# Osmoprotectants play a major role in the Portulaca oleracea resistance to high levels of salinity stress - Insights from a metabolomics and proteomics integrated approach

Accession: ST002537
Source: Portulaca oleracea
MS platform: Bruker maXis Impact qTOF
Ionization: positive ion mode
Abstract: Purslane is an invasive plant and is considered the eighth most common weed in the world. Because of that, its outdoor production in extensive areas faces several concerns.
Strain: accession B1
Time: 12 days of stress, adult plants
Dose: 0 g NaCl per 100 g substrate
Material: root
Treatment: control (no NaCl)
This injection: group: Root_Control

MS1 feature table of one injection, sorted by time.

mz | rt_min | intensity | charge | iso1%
465.4 | 15.96 | 2.3e3 | - | -
194.1 | 15.96 | 1.4e3 | - | -
393.3 | 15.98 | 2.2e3 | - | -
548.4 | 15.98 | 1.6e3 | - | -
334.3 | 15.99 | 1.6e3 | - | -
378.3 | 15.99 | 2.2e3 | - | -
647.4 | 15.99 | 1.8e3 | - | -
584.5 | 15.99 | 1.5e3 | - | -
485.9 | 16.00 | 1.5e3 | - | -
603.4 | 16.01 | 2.2e3 | - | -
554.4 | 16.01 | 2.1e3 | - | -
327.2 | 16.01 | 1.2e3 | - | -
540.4 | 16.01 | 1.2e3 | - | -
751.5 | 16.01 | 1.4e3 | - | -
422.4 | 16.02 | 1.4e3 | - | -
700.6 | 16.03 | 1.1e3 | - | -
723.0 | 16.04 | 1.5e3 | - | -
663.5 | 16.04 | 1.9e3 | 1 | 65
283.2 | 16.05 | 1.5e3 | - | -
523.6 | 16.05 | 1.4e3 | - | -
582.4 | 16.05 | 2.1e3 | - | -
545.4 | 16.06 | 1.6e3 | - | -
84.1 | 16.06 | 1.5e3 | - | -
162.0 | 16.07 | 1.6e3 | - | -
339.2 | 16.07 | 1.6e3 | - | -
546.4 | 16.08 | 1.1e3 | - | -
325.3 | 16.08 | 1.1e3 | - | -
339.3 | 16.09 | 1.9e3 | - | -
427.2 | 16.09 | 1.6e3 | - | -
594.9 | 16.09 | 1.4e3 | - | -
501.4 | 16.09 | 1.3e3 | - | -
239.1 | 16.09 | 2.1e3 | - | -
385.3 | 16.09 | 1.9e3 | - | -
656.5 | 16.09 | 1.6e3 | - | -
580.9 | 16.10 | 1.2e3 | - | -
393.3 | 16.11 | 2.2e3 | - | -
106.0 | 16.11 | 1.6e3 | - | -
635.4 | 16.11 | 1.7e3 | - | -
238.1 | 16.12 | 1.1e3 | - | -
385.2 | 16.13 | 2.2e3 | - | -
